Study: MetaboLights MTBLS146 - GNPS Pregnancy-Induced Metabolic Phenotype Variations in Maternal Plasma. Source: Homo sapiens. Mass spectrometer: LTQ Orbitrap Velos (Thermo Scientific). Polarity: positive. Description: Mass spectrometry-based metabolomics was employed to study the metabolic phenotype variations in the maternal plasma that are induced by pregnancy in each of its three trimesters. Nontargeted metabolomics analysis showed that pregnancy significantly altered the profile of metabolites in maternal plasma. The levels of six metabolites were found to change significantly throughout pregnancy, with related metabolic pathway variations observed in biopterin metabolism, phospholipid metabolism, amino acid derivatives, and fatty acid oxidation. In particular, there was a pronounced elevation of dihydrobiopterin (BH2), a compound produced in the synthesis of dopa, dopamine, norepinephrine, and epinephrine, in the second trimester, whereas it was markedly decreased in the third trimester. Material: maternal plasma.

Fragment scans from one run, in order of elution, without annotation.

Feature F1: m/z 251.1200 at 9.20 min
strong (>30%): 223.0259
medium (5-30%): 191.1043 205.0083 207.0923 219.0543 233.1467
weak (<5%): 206.1674 209.0361 236.9702

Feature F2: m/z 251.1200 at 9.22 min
strong (>30%): 223.0347
medium (5-30%): 204.9998 207.0774 218.9837 233.1581
weak (<5%): 191.1311 209.0547 237.0309

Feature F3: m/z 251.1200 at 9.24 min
strong (>30%): 222.9991
medium (5-30%): 204.9568 218.9735 233.1396
weak (<5%): 191.0604 206.1037 207.1339 208.9868 237.1823

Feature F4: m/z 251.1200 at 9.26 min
strong (>30%): 223.0370
medium (5-30%): 191.0032 205.0084 207.1386 219.0391 233.0840
weak (<5%): 209.0924 237.1273

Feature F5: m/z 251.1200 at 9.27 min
strong (>30%): 222.9982
medium (5-30%): 204.9469 219.0059 233.1022
weak (<5%): 147.0715 190.9673 207.0101 209.0410 237.0208

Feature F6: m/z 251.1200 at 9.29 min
strong (>30%): 223.0006
medium (5-30%): 205.0330 219.0079 233.1230
weak (<5%): 147.0924 190.9681 207.0701 209.0811

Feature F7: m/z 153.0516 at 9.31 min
strong (>30%): 121.0647 125.0541 135.0448
medium (5-30%): 83.0345 93.0771 95.1097 107.1129 111.0855 138.9659
weak (<5%): 81.0456 122.9841 136.0816

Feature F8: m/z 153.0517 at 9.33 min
strong (>30%): 121.0347 125.0661 135.0601
medium (5-30%): 107.0741 111.1318 136.0525 139.0532
weak (<5%): 123.0895

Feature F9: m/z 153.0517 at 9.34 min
strong (>30%): 121.0587 125.1004 135.0734
medium (5-30%): 93.0722 97.1339 107.1154 109.1261 139.1501
weak (<5%): 123.0950 136.0788

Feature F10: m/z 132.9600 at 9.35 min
strong (>30%): 88.9496
medium (5-30%): 101.0408 105.1052
weak (<5%): 88.0235 115.0443

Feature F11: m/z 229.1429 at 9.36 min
strong (>30%): 129.1002 147.1208 211.1642
medium (5-30%): 193.1401 197.0509
weak (<5%): 101.1349 141.1525 183.1778 185.0692 201.1394

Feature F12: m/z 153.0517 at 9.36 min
strong (>30%): 121.0492 125.0236 135.1124
medium (5-30%): 95.1084 107.1046 111.0626 139.1065
weak (<5%): 123.0413 136.0974

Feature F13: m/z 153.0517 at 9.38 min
strong (>30%): 121.0520 125.0670 135.0749
medium (5-30%): 107.1123 111.1077 136.0546 139.0940
weak (<5%): 69.0746 79.0817 83.0936 95.0986 97.0848 123.0775

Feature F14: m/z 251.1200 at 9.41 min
strong (>30%): 223.0223
medium (5-30%): 190.9962 205.0127 207.0311 218.9934 233.1761
weak (<5%): 147.1019 209.1515 236.8774

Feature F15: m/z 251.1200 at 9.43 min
strong (>30%): 223.0080
medium (5-30%): 205.0387 207.0267 219.0345 233.1354
weak (<5%): 147.1034 191.0871 209.0364

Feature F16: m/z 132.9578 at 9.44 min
strong (>30%): 89.0196 101.0189
medium (5-30%): 88.0286 105.0789
weak (<5%): 90.0596

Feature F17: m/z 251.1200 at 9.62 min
strong (>30%): 222.9935
medium (5-30%): 204.9768 207.0335 218.9913 233.1345
weak (<5%): 190.9412 208.9686 236.8857

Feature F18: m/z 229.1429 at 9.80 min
strong (>30%): 129.1029 147.1224 211.1266
medium (5-30%): 111.1129 141.1226 193.1251
weak (<5%): 183.1088 185.1670 197.0807 201.1674

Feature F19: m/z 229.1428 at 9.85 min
strong (>30%): 129.1032 147.0680 211.1459
medium (5-30%): 111.0754 193.1317 197.0836
weak (<5%): 141.1465 183.1320 185.0548 201.1530

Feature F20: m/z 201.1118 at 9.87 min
strong (>30%): 129.0744 183.1054
medium (5-30%): 111.0754 147.0895 169.0673 173.1099
weak (<5%): 101.1225 155.1826 157.1261 159.1224 171.0515 184.1719 185.0711

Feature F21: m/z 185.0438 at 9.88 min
strong (>30%): 125.1618
medium (5-30%): 143.0554 153.0648
weak (<5%): 141.1057 157.1067 185.0399

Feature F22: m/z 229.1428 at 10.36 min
strong (>30%): 129.1036 147.0263 211.1339
medium (5-30%): 193.1131
weak (<5%): 85.0313 101.1271 141.1002 187.0879 197.0659 201.1834 202.0531 212.2160

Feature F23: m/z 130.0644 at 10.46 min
strong (>30%): 86.0706 87.0486 98.1096 113.1280
medium (5-30%): 101.1013 103.0259 121.0432 126.1057
weak (<5%): 116.9744

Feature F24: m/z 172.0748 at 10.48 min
strong (>30%): 55.0388 130.1045
medium (5-30%): 89.1228 154.1161 155.1294
weak (<5%): 116.1334 140.1308 144.1825

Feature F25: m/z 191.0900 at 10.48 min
strong (>30%): 130.0823 131.0894 172.0681 173.0807
weak (<5%): 160.9021

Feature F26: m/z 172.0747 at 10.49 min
strong (>30%): 55.0039 130.0587
medium (5-30%): 89.1012 144.1177 154.0568 155.1020
weak (<5%): 90.0760 116.1347 131.0429 140.0851

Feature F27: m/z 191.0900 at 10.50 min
strong (>30%): 130.0848 131.0706 173.0699
medium (5-30%): 172.0709
weak (<5%): 160.9989

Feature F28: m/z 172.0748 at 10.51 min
strong (>30%): 55.0133 130.0864
medium (5-30%): 154.1045 155.1245
weak (<5%): 89.1071 131.1240 140.0797 144.1632 145.0777

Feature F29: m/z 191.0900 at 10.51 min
strong (>30%): 130.1115 131.1206 173.0876
medium (5-30%): 172.0704
weak (<5%): 161.0049

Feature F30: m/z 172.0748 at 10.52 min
strong (>30%): 55.0174 130.1291
medium (5-30%): 89.0993 102.1266 144.1040 154.1127 155.1471
weak (<5%): 140.1310 145.1472

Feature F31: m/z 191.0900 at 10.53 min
strong (>30%): 130.0938 131.1025 172.1128 173.1011
weak (<5%): 161.0772

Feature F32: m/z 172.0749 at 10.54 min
strong (>30%): 55.0225 130.0750
medium (5-30%): 89.0576 154.0576 155.1027
weak (<5%): 90.0894 131.1704 140.0613 145.1571

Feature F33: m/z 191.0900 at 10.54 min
strong (>30%): 130.0954 131.0807 172.1076 173.0856
weak (<5%): 161.0721

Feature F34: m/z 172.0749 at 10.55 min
strong (>30%): 55.0189 130.0851
medium (5-30%): 89.1137 154.0551 155.0906
weak (<5%): 129.0430 130.9116 140.1095 144.1382

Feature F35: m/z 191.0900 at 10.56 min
strong (>30%): 130.0797 131.0750 172.0408 173.0632
weak (<5%): 160.8992 163.0763

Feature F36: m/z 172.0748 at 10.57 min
strong (>30%): 55.0299 130.0695
medium (5-30%): 144.1784 154.0848 155.0793
weak (<5%): 90.0779 129.1295 131.1500 139.9320 145.1532

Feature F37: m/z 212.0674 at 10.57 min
strong (>30%): 168.0733 193.0934 194.0911
medium (5-30%): 127.1131 128.0843 129.1237 167.1243 169.1020 170.0981 175.2021 177.2283 180.1070 181.1973 183.2122 184.1110 195.1320 195.9826 196.9625

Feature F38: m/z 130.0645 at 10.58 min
strong (>30%): 84.0912 91.2201 102.1575 116.2577
medium (5-30%): 74.1389 85.0580 86.1966 87.1501 98.4292 103.2480 112.2319 113.1608

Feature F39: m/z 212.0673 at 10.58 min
strong (>30%): 168.1347 194.0977
medium (5-30%): 95.1318 111.1485 133.1385 143.8665 156.1506 166.1916 169.1411 170.0752 175.1000 177.1291 180.1334 181.1191 183.2323 184.1990 193.1981 197.1542

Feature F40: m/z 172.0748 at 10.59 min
strong (>30%): 54.9777 130.0703
medium (5-30%): 154.1124 155.0766
weak (<5%): 129.1127 140.0301 144.1385

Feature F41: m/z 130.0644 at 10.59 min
strong (>30%): 87.0208 98.0899 102.0979 112.1422
medium (5-30%): 70.0127 74.0979 91.0794 98.9813

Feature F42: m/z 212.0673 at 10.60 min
strong (>30%): 168.1595 193.1322 194.1159
medium (5-30%): 127.0816 138.1535 153.1755 154.1595 166.1800 169.1069 175.1187 177.2224 179.0807 181.1708 183.2221 184.2067 195.0829 196.1984 197.1855

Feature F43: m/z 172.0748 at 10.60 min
strong (>30%): 55.0375 130.1289
medium (5-30%): 89.1233 154.1688 155.0993
weak (<5%): 90.1071 129.0219 140.1733 144.1641

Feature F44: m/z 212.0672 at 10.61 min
strong (>30%): 168.0722 194.1343
medium (5-30%): 128.1599 138.1692 152.1589 156.1813 166.1990 167.1101 169.1041 175.1842 177.1266 179.1245 180.1590 181.1848 183.1418 184.0580 193.2219 195.0005

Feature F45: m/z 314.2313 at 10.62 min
strong (>30%): 255.2539
medium (5-30%): 135.1671 153.1549
weak (<5%): 144.1207 171.1398

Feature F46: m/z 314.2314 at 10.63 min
strong (>30%): 255.2204
medium (5-30%): 135.1379 153.1553
weak (<5%): 144.1278 171.1760

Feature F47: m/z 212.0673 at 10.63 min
strong (>30%): 168.0350 193.2311 194.1054
medium (5-30%): 111.1308 127.1262 152.1779 153.1399 166.2056 169.0916 170.1979 177.1238 179.1645 180.1393 181.1032 182.1495 183.0913 195.1447 197.1386

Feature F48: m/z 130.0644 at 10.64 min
strong (>30%): 86.0813 87.0753 116.1292
medium (5-30%): 56.0559 88.1217

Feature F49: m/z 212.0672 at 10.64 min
strong (>30%): 168.1631 194.1215
medium (5-30%): 111.1504 127.1178 152.8623 154.0681 169.1077 177.1879 180.1291 181.1648 183.2145 184.1733 186.0538 193.1490 195.1110 196.1478
weak (<5%): 179.0944 185.0389

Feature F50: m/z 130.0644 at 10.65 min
strong (>30%): 84.0884 102.1259
medium (5-30%): 98.1173 113.0894
weak (<5%): 101.0422

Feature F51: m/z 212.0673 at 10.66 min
strong (>30%): 168.1136 181.1562 193.1628 194.1286
medium (5-30%): 105.0619 127.1349 151.0871 153.1394 166.1815 175.1003 177.2164 179.1654 180.1375 183.1778 184.2308 185.9773 195.0854 196.2366

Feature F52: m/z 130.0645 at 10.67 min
strong (>30%): 84.1891 102.1620
medium (5-30%): 58.2882 70.1688 74.1778 83.2494 85.1040 87.0029 88.0977 98.2018

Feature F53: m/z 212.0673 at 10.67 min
strong (>30%): 168.0597 183.1455 193.1559 194.0958
medium (5-30%): 127.1129 151.0969 166.2012 167.0865 169.1349 175.1845 179.1467 180.1451 181.1316 182.1211 184.1354 195.1512 196.1236 197.1420

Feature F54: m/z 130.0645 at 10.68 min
strong (>30%): 84.0856 88.0879
medium (5-30%): 85.9002 87.1168 98.1210 112.0039 114.0031
weak (<5%): 74.0812 99.1327 101.0697 111.1198

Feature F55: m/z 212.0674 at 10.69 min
strong (>30%): 168.1428 193.1764 194.1000 195.0577
medium (5-30%): 95.0763 111.1116 127.1065 147.1912 149.1716 152.1390 166.1589 167.0828 177.1606 179.0913 180.1430 181.1139 183.1425 184.1908

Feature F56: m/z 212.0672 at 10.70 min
strong (>30%): 168.0491 177.1287 193.0814 194.1444 195.1575
medium (5-30%): 127.1248 149.1848 151.1332 155.0417 159.1734 169.1166 175.1906 179.0697 180.0873 181.2113 183.1478 184.1811 197.1415

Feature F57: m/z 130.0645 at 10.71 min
strong (>30%): 74.0638 85.0913 86.1190 87.0538 91.1016 99.0117 112.1055 118.9788
medium (5-30%): 60.0391 97.9934 109.1340

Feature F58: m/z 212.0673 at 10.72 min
strong (>30%): 177.2086 194.1046 195.1380
medium (5-30%): 85.1047 127.1584 128.1567 137.1362 148.1531 154.1390 159.1396 168.1228 176.1949 180.1483 181.1183 184.1345 193.1221 196.1050 197.0873

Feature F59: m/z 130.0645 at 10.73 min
strong (>30%): 84.1160
medium (5-30%): 85.1088 87.0319 98.0863 99.0838 110.1356 113.1009

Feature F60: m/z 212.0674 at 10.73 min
strong (>30%): 177.1279 193.0895 194.0908 195.0752
medium (5-30%): 127.1391 149.1428 159.1439 165.1765 168.0410 169.1139 170.0856 175.0969 179.1062 180.0189 181.0765 183.1656 184.1065 197.1113
